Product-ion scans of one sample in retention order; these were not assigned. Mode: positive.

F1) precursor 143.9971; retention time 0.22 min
big peaks, above 50% of base peak: m/z 86.0968
mid-size peaks, 10-50%: m/z 87.0454
small peaks, below 10%: m/z 69.0708; 113.0298; 84.0808

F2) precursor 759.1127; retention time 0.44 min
big peaks, above 50% of base peak: m/z 622.0297
mid-size peaks, 10-50%: m/z 121.0646; 138.0898; 623.0316
small peaks, below 10%: m/z 122.0691

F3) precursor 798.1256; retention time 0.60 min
big peaks, above 50% of base peak: m/z 177.1020; 160.0759; 159.0911
mid-size peaks, 10-50%: m/z 178.1065; 622.0340
small peaks, below 10%: m/z 161.0795; 132.0786

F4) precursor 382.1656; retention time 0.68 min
big peaks, above 50% of base peak: m/z 202.0386; 184.0284
mid-size peaks, 10-50%: m/z 220.0489; 283.0961
small peaks, below 10%: m/z 156.0335; 84.9599; 203.0413; 174.0428; 185.0318; 138.0220; 301.1068

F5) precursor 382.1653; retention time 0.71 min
big peaks, above 50% of base peak: m/z 202.0390; 184.0280
mid-size peaks, 10-50%: m/z 220.0497; 283.0962; 156.0335
small peaks, below 10%: m/z 84.9596; 301.1081; 174.0437; 185.0316; 138.0230; 192.0534

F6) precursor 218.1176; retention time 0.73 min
big peaks, above 50% of base peak: m/z 122.0576
mid-size peaks, 10-50%: m/z 156.0341; 174.0430; 84.9615; 137.0595; 132.0437
small peaks, below 10%: m/z 158.0600; 156.0109; 145.0728; 172.0038; 146.0645; 138.0213

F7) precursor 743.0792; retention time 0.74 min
big peaks, above 50% of base peak: m/z 644.0093
mid-size peaks, 10-50%: m/z 645.0141; 122.0577
small peaks, below 10%: m/z 643.9296

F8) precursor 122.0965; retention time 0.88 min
big peaks, above 50% of base peak: m/z 105.0701; 103.0544; 77.0390
mid-size peaks, 10-50%: m/z 79.0546; 105.0447; 95.0497; 106.0732
small peaks, below 10%: m/z 104.0581

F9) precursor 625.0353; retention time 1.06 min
big peaks, above 50% of base peak: m/z 622.0291
mid-size peaks, 10-50%: m/z 623.0330; 540.0064
small peaks, below 10%: m/z 477.9903

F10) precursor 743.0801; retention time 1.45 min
big peaks, above 50% of base peak: m/z 644.0117
mid-size peaks, 10-50%: m/z 622.0320; 122.0586
small peaks, below 10%: m/z 540.0040; 623.0363; 645.0312; 705.9849

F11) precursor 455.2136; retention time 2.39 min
big peaks, above 50% of base peak: m/z 223.0709; 195.0775
mid-size peaks, 10-50%: m/z 116.0718; 294.1452; 224.0743
small peaks, below 10%: m/z 322.1384; 122.0620; 129.1011; 167.0848; 225.0769; 196.0816

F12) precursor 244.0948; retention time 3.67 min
big peaks, above 50% of base peak: m/z 172.0862; 198.0651
mid-size peaks, 10-50%: m/z 216.0766; 170.0715; 173.0902; 199.0650; 145.0730
small peaks, below 10%: m/z 217.0801; 200.0821; 130.0644; 202.0390; 197.0829; 157.0643

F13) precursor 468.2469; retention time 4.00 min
big peaks, above 50% of base peak: m/z 344.1729
mid-size peaks, 10-50%: m/z 150.0549; 345.1757; 285.1590; 343.1646; 301.1553; 281.1285; 152.0679; 159.0914; 468.2437
small peaks, below 10%: m/z 130.0646; 263.1182; 318.1802; 302.1570; 346.1782; 180.0971; 262.1039; 336.1402

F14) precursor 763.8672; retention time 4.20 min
big peaks, above 50% of base peak: m/z 302.1505
mid-size peaks, 10-50%: m/z 303.1553; 699.3270; 159.0919; 729.3381
small peaks, below 10%: m/z 586.2523; 185.1644; 213.1597; 416.1409; 488.2286; 569.2238; 410.1799; 205.0970; 487.1921; 400.1984; 471.2039; 452.1471; 173.0931

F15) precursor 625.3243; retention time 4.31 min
big peaks, above 50% of base peak: m/z 622.0290
mid-size peaks, 10-50%: m/z 623.0319; 540.0067
small peaks, below 10%: m/z 477.9887; 558.0173

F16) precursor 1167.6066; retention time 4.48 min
big peaks, above 50% of base peak: m/z 230.1148
mid-size peaks, 10-50%: m/z 553.3393; 1167.6151; 231.1199; 343.1962; 211.1460; 213.0889
small peaks, below 10%: m/z 996.0194; 371.1589; 183.1515; 599.2700; 624.3736; 859.4151; 881.9429; 185.0914; 1165.6659; 706.3623; 958.4796

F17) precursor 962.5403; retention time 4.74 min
big peaks, above 50% of base peak: m/z 783.4736
mid-size peaks, 10-50%: m/z 784.4698; 640.3090; 712.3923; 711.8907; 768.9346; 768.4321; 388.2170; 753.3883; 962.5398; 258.1109; 133.0619; 511.2680; 275.1318; 284.1403; 86.0969; 785.4822; 860.9922

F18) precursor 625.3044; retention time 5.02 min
big peaks, above 50% of base peak: m/z 622.0287
mid-size peaks, 10-50%: m/z 623.0320; 540.0060
small peaks, below 10%: m/z 477.9904; 558.0169

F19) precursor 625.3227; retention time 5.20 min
big peaks, above 50% of base peak: m/z 622.0286
mid-size peaks, 10-50%: m/z 623.0313; 540.0065
small peaks, below 10%: m/z 477.9895; 558.0165

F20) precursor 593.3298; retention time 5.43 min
big peaks, above 50% of base peak: m/z 180.1022; 303.1700
mid-size peaks, 10-50%: m/z 304.1731; 181.1044; 468.2493; 343.1659
small peaks, below 10%: m/z 344.1744; 124.0758; 469.2514

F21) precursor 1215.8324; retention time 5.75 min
big peaks, above 50% of base peak: m/z 823.5394
mid-size peaks, 10-50%: m/z 824.5428; 825.5455
small peaks, below 10%: m/z 821.5203

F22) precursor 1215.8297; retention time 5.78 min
big peaks, above 50% of base peak: m/z 821.5162; 820.5126; 825.5234; 435.2489; 819.5083
mid-size peaks, 10-50%: m/z 826.5293; 822.5200; 436.2531; 823.5090; 827.5316; 824.5085
small peaks, below 10%: m/z 838.5245; 837.5180; 839.5187; 1212.7932

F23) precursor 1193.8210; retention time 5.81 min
big peaks, above 50% of base peak: m/z 413.2668
mid-size peaks, 10-50%: m/z 414.2702; 803.5425
small peaks, below 10%: m/z 804.5468

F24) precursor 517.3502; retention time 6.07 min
big peaks, above 50% of base peak: m/z 517.3531
mid-size peaks, 10-50%: m/z 431.2477; 467.2694; 449.2540; 413.2377; 515.3276
small peaks, below 10%: m/z 166.0846; 515.3647; 450.2611; 432.2540; 120.0819; 468.2721; 339.2707; 504.3487; 395.2253; 447.2340; 404.2332

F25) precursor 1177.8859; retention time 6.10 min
big peaks, above 50% of base peak: m/z 357.2796
mid-size peaks, 10-50%: m/z 358.2827; 375.2896; 785.5931; 786.5965
small peaks, below 10%: m/z 339.2687; 376.2930; 359.2857; 767.5826; 787.6000

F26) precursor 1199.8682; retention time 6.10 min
big peaks, above 50% of base peak: m/z 415.2827
mid-size peaks, 10-50%: m/z 416.2861; 807.5750; 433.2936; 808.5783
small peaks, below 10%: m/z 417.2892

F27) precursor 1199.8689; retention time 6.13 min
big peaks, above 50% of base peak: m/z 415.2828
mid-size peaks, 10-50%: m/z 416.2863; 807.5752; 433.2936; 808.5791; 413.2669

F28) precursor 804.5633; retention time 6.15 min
big peaks, above 50% of base peak: m/z 413.2667
mid-size peaks, 10-50%: m/z 415.2813; 414.2701
small peaks, below 10%: m/z 357.2795; 416.2861

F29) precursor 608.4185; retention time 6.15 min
big peaks, above 50% of base peak: m/z 357.2799; 447.2432; 429.2318
mid-size peaks, 10-50%: m/z 410.2576; 410.7595; 358.2833; 355.2645; 411.2621; 448.2460; 401.2526; 465.2515; 449.2531; 402.2615; 430.2367; 431.2475; 337.2526
small peaks, below 10%: m/z 401.7547; 467.2661

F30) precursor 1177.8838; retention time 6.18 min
big peaks, above 50% of base peak: m/z 357.2782
mid-size peaks, 10-50%: m/z 358.2844; 375.2872; 785.5920
small peaks, below 10%: m/z 243.2115

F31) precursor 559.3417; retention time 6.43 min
big peaks, above 50% of base peak: m/z 397.2738; 188.0693; 504.3428; 166.0863
mid-size peaks, 10-50%: m/z 544.3416; 339.2659; 505.3504; 340.2758; 120.0808; 321.2585; 415.2883; 545.3470; 215.1794
small peaks, below 10%: m/z 395.2566; 398.2751; 516.3263; 184.0728; 542.2945

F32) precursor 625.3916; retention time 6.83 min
big peaks, above 50% of base peak: m/z 622.0286
mid-size peaks, 10-50%: m/z 623.0326; 540.0060
small peaks, below 10%: m/z 625.3932; 558.0165

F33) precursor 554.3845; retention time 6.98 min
big peaks, above 50% of base peak: m/z 180.1027
mid-size peaks, 10-50%: m/z 120.0807; 339.2652; 519.3659; 321.2561; 518.3608; 340.2741
small peaks, below 10%: m/z 491.3019; 181.1055; 199.1462; 211.1538; 159.1190; 262.1476; 457.3294; 109.1033; 229.1615; 231.1713; 227.1803

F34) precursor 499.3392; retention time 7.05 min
big peaks, above 50% of base peak: m/z 451.2736; 433.2628; 499.3398; 415.2510
mid-size peaks, 10-50%: m/z 397.2428; 452.2770; 434.2621; 416.2563
small peaks, below 10%: m/z 453.2844; 469.2823; 497.3583; 398.2492

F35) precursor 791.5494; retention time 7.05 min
big peaks, above 50% of base peak: m/z 451.2731; 791.5495; 433.2620; 415.2550
mid-size peaks, 10-50%: m/z 452.2762; 434.2656; 416.2553
small peaks, below 10%: m/z 397.2434; 359.2908

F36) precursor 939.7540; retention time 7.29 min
big peaks, above 50% of base peak: m/z 639.4875
mid-size peaks, 10-50%: m/z 640.4908; 357.2321; 375.2421; 345.2383; 339.2220
small peaks, below 10%: m/z 641.4951; 358.2364

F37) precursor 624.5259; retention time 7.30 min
big peaks, above 50% of base peak: m/z 622.0286
mid-size peaks, 10-50%: m/z 540.0054
small peaks, below 10%: m/z 323.2552

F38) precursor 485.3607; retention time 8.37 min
big peaks, above 50% of base peak: m/z 485.3611
small peaks, below 10%: m/z 426.2979

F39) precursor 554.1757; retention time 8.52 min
big peaks, above 50% of base peak: m/z 551.6329; 355.0712
mid-size peaks, 10-50%: m/z 223.0653; 299.0605; 225.0448; 550.6269; 281.0520; 285.0086; 311.2959; 357.0721; 552.6349; 356.0677
small peaks, below 10%: m/z 300.0630; 199.1332; 207.0353; 224.0665; 312.3023; 298.3539

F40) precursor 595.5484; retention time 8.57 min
big peaks, above 50% of base peak: m/z 595.5485
mid-size peaks, 10-50%: m/z 310.3106; 577.5391; 309.3263
small peaks, below 10%: m/z 578.5417; 311.3120; 327.3342; 343.2685; 579.5446; 325.2555; 131.0884; 136.1177

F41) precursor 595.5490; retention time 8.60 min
big peaks, above 50% of base peak: m/z 595.5493
mid-size peaks, 10-50%: m/z 310.3104; 327.3373; 577.5320; 578.5469
small peaks, below 10%: m/z 309.3317; 311.3152; 131.0889; 343.2709; 331.3035; 593.6003; 117.0356; 99.0646; 313.2968; 255.2345

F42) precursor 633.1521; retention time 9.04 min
big peaks, above 50% of base peak: m/z 633.1492
mid-size peaks, 10-50%: m/z 357.0679
small peaks, below 10%: m/z 355.0683; 223.0637; 283.2663; 358.0680; 225.0629; 356.0677; 285.0062; 299.0624; 309.2823; 184.8889; 361.0248; 224.0641; 311.2934

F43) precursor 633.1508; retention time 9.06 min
big peaks, above 50% of base peak: m/z 633.1501
small peaks, below 10%: m/z 357.0687; 355.0694; 223.0625; 299.0647; 224.0619; 287.0100; 301.0602; 286.0102; 356.0702; 225.0491; 358.0705; 343.0164; 361.0275; 300.0627; 373.1005; 73.0486; 268.9962

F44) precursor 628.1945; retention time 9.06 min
big peaks, above 50% of base peak: m/z 355.0697
mid-size peaks, 10-50%: m/z 223.0646; 356.0715; 299.0613; 285.0110; 359.0298; 225.0435; 357.0677; 371.1000; 281.0506; 266.9984; 341.0189
small peaks, below 10%: m/z 286.0116; 300.0631; 429.0908; 149.0451; 224.0701; 226.0455

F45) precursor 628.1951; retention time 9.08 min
big peaks, above 50% of base peak: m/z 355.0705; 223.0637
mid-size peaks, 10-50%: m/z 285.0097; 299.0611; 356.0719; 359.0259; 266.9963; 371.0995; 281.0518; 357.0689; 225.0435; 224.0644; 73.0463; 300.0609; 341.0211; 429.0924
small peaks, below 10%: m/z 171.0159; 287.0085

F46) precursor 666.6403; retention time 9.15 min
big peaks, above 50% of base peak: m/z 311.2962
mid-size peaks, 10-50%: m/z 666.6451; 312.3001; 283.2688
small peaks, below 10%: m/z 309.2813; 284.8145; 310.2821; 664.6282; 643.5873; 171.0136; 115.9638

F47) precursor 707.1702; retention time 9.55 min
big peaks, above 50% of base peak: m/z 707.1688
small peaks, below 10%: m/z 357.0674; 355.0699; 223.0644; 356.0730; 361.0225; 299.0626; 285.0073; 358.0687; 359.0318; 225.0599; 283.0512; 301.0553; 431.0943; 281.0524; 287.0118; 373.1023; 343.0138

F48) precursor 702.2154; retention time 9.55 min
big peaks, above 50% of base peak: m/z 355.0710
mid-size peaks, 10-50%: m/z 356.0716; 223.0638; 299.0628; 359.0283; 285.0090; 429.0897; 371.1013; 281.0518; 357.0674; 225.0448; 430.0912; 300.0615; 360.0303; 341.0188; 267.0002; 149.0438; 224.0641

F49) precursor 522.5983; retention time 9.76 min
big peaks, above 50% of base peak: m/z 522.5993
small peaks, below 10%: m/z 298.3448

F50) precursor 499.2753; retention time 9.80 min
big peaks, above 50% of base peak: m/z 499.2754
mid-size peaks, 10-50%: m/z 497.3844
small peaks, below 10%: m/z 381.2955; 284.8177; 162.9063

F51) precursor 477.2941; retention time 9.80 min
big peaks, above 50% of base peak: m/z 253.0426; 309.1053
mid-size peaks, 10-50%: m/z 365.1660; 310.1088; 254.0456; 461.2606; 147.1191
small peaks, below 10%: m/z 366.1728; 327.1136; 363.1724; 421.2287; 307.1079; 80.9491

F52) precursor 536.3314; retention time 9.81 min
big peaks, above 50% of base peak: m/z 365.1672; 282.2779; 309.1059
mid-size peaks, 10-50%: m/z 253.0430; 499.2759; 299.3061; 366.1712; 310.1095; 281.2964; 283.2866
small peaks, below 10%: m/z 421.2302; 147.1157; 381.8048; 254.0433; 383.1825; 318.7902; 500.2671; 271.0501

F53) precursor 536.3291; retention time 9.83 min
big peaks, above 50% of base peak: m/z 282.2789
mid-size peaks, 10-50%: m/z 365.1710; 309.1034; 281.2962; 499.2750; 299.3061; 253.0414; 283.2825
small peaks, below 10%: m/z 363.7890; 366.1736; 300.3096; 500.2802; 311.2958; 453.7777; 421.2371; 533.3914; 310.1094; 426.8004

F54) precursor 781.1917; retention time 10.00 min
big peaks, above 50% of base peak: m/z 781.1874
mid-size peaks, 10-50%: m/z 357.0660
small peaks, below 10%: m/z 355.0714; 356.0731; 299.0619; 358.0694; 223.0605; 431.0865; 301.0580; 285.0112; 361.0280; 359.0325; 283.0493; 371.0955; 225.0438; 341.0204; 360.0293; 281.0556

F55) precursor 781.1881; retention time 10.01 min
big peaks, above 50% of base peak: m/z 781.1889
mid-size peaks, 10-50%: m/z 355.0704; 357.0670
small peaks, below 10%: m/z 356.0722; 299.0624; 371.1029; 301.0598; 223.0653; 300.0609; 359.0303; 373.0991; 431.0884; 361.0272; 358.0722; 430.0899; 372.1043; 225.0413; 429.0905

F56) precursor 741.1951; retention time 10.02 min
big peaks, above 50% of base peak: m/z 299.0610; 281.0518
mid-size peaks, 10-50%: m/z 359.0282; 415.0358; 149.0436; 239.0957; 300.0621; 341.0182; 147.0668; 355.0712; 167.0555; 285.0081; 225.0421; 282.0530; 360.0295; 429.0887; 344.9766; 301.0614

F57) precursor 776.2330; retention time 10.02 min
big peaks, above 50% of base peak: m/z 355.0696
mid-size peaks, 10-50%: m/z 299.0621; 356.0707; 359.0292; 223.0635; 429.0911; 285.0083; 371.1040; 357.0683; 281.0505; 225.0420; 341.0202
small peaks, below 10%: m/z 149.0447; 372.1010; 445.1197; 360.0308; 430.0928; 301.0576

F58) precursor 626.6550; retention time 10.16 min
big peaks, above 50% of base peak: m/z 623.0302; 624.0324
mid-size peaks, 10-50%: m/z 541.0067; 625.0330
small peaks, below 10%: m/z 559.0168; 540.0050; 478.9926; 331.9590; 542.0063; 190.8965; 476.0060; 393.9714; 478.0043; 245.9398; 457.9981; 332.9496; 394.9708

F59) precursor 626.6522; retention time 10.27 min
big peaks, above 50% of base peak: m/z 623.0320; 624.0338
mid-size peaks, 10-50%: m/z 541.0044
small peaks, below 10%: m/z 542.0109; 625.0344; 559.0197; 540.0104; 331.9544

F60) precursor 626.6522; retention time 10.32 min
big peaks, above 50% of base peak: m/z 623.0311; 624.0336
mid-size peaks, 10-50%: m/z 541.0064; 540.0088; 625.0351
small peaks, below 10%: m/z 478.9803; 355.0730; 559.0131; 560.0270; 414.9825; 309.9514; 291.9364; 458.0061; 542.0247; 475.9892; 456.9835; 477.0000

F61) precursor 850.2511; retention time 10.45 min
big peaks, above 50% of base peak: m/z 355.0693
mid-size peaks, 10-50%: m/z 371.1003; 356.0717; 223.0639; 359.0282; 357.0664; 299.0620; 429.0903; 285.0107; 341.0176; 372.0992; 445.1199; 281.0528
small peaks, below 10%: m/z 431.0852; 373.0961; 430.0855; 297.0811; 266.9968

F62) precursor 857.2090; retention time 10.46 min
big peaks, above 50% of base peak: m/z 855.2072; 857.2065
small peaks, below 10%: m/z 357.0679; 190.9005; 432.0925; 355.0706; 356.0735

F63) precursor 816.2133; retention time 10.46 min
big peaks, above 50% of base peak: m/z 355.0698; 299.0629
mid-size peaks, 10-50%: m/z 356.0698; 239.0941; 221.0844; 281.0527; 285.0085; 357.0670; 149.0433; 147.0662; 359.0300; 167.0568; 225.0431; 341.0202; 267.0002
small peaks, below 10%: m/z 429.0898; 240.0935; 300.0637

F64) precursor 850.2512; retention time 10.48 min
big peaks, above 50% of base peak: m/z 355.0703
mid-size peaks, 10-50%: m/z 371.1017; 356.0703; 359.0273; 299.0609; 223.0636; 357.0685; 429.0893; 285.0106; 372.1016; 281.0511; 341.0157
small peaks, below 10%: m/z 445.1203; 446.1238; 297.0831; 266.9977; 430.0893; 73.0473

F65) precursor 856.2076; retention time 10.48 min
big peaks, above 50% of base peak: m/z 856.2066
mid-size peaks, 10-50%: m/z 356.0710; 357.0678; 355.0679; 360.0304; 358.0668; 373.1012; 299.0646
small peaks, below 10%: m/z 359.0276; 372.1016; 300.0634; 285.0108; 430.0923; 361.0245; 432.0844; 363.0241; 149.0424; 431.0894

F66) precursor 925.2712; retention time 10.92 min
big peaks, above 50% of base peak: m/z 355.0712; 371.0996
mid-size peaks, 10-50%: m/z 922.0084; 356.0693; 429.0872; 299.0615; 359.0275; 430.0871; 357.0645; 223.0639; 372.1024; 281.0502; 373.0969; 923.0201; 297.0823; 445.1192; 360.0287; 341.0186

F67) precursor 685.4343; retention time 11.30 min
big peaks, above 50% of base peak: m/z 685.4358
small peaks, below 10%: m/z 619.5239

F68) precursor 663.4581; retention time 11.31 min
big peaks, above 50% of base peak: m/z 495.2658; 551.3296
mid-size peaks, 10-50%: m/z 607.3918; 552.3308; 439.2043; 496.2709; 663.4514; 608.3929; 440.2097
small peaks, below 10%: m/z 311.2992; 661.5033; 497.2776; 80.9484; 383.1382; 661.4414; 553.3451; 609.3952; 441.2202

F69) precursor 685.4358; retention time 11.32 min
big peaks, above 50% of base peak: m/z 685.4359

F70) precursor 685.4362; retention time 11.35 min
big peaks, above 50% of base peak: m/z 685.4361
small peaks, below 10%: m/z 685.2420; 685.5584

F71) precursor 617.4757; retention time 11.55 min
big peaks, above 50% of base peak: m/z 559.5184
mid-size peaks, 10-50%: m/z 560.5209; 615.5800; 540.0049; 561.5264
small peaks, below 10%: m/z 477.9810; 415.9724; 475.9955

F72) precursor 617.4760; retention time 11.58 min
big peaks, above 50% of base peak: m/z 559.5175
mid-size peaks, 10-50%: m/z 560.5211
small peaks, below 10%: m/z 540.0096; 615.5786; 561.5217; 477.9953

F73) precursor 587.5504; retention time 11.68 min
big peaks, above 50% of base peak: m/z 587.5508
small peaks, below 10%: m/z 587.3989; 587.4890; 586.4129

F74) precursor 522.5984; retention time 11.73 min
big peaks, above 50% of base peak: m/z 522.5959
small peaks, below 10%: m/z 519.2657

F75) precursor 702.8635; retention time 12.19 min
big peaks, above 50% of base peak: m/z 226.9518
mid-size peaks, 10-50%: m/z 158.9642; 280.8955; 362.9277; 90.9767
small peaks, below 10%: m/z 227.9539; 296.8678; 234.8873; 294.9403; 306.8884; 306.9136

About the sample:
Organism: Acinonyx jubatus
Mass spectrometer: maXis
Treatment: pre-transition diet
Health: healthy
Material: feces
Study: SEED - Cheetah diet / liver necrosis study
